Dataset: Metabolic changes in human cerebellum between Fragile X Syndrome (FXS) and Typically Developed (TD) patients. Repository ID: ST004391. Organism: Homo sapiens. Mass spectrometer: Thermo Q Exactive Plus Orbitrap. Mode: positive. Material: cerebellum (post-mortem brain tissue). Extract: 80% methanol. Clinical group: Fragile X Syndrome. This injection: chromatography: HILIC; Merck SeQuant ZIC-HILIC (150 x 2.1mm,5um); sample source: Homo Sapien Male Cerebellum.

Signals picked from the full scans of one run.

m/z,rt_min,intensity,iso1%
197.153,8.58,2.5e4,-
212.212,8.58,1.9e4,-
202.071,8.61,9.7e4,-
105.068,8.61,5.3e4,-
128.996,8.61,4.0e4,-
79.042,8.61,3.9e4,-
561.474,8.61,3.3e4,-
168.044,8.61,2.9e4,-
174.112,8.61,2.9e4,-
219.174,8.61,2.3e4,-
160.116,8.61,2.1e4,-
171.117,8.61,1.9e4,-
150.014,8.63,5.2e4,-
134.081,8.63,4.9e4,-
170.022,8.63,4.6e4,-
214.006,8.63,4.3e4,-
109.076,8.63,4.2e4,-
193.122,8.63,3.4e4,-
174.007,8.63,3.2e4,-
224.978,8.63,3.0e4,-
399.250,8.63,2.8e4,-
140.996,8.63,2.5e4,-
187.096,8.63,2.3e4,-
82.014,8.63,2.2e4,-
181.122,8.63,2.1e4,-
216.007,8.66,5.9e4,-
88.079,8.66,3.4e4,-
300.994,8.66,3.4e4,-
172.986,8.66,3.3e4,-
73.077,8.66,2.8e4,-
183.149,8.66,2.5e4,-
230.175,8.66,2.5e4,-
268.984,8.66,2.4e4,-
226.180,8.66,2.0e4,-
212.106,8.68,7.4e4,-
309.023,8.68,5.7e4,-
203.012,8.68,4.2e4,-
215.094,8.68,4.0e4,-
684.202,8.68,3.4e4,-
575.208,8.68,2.4e4,-
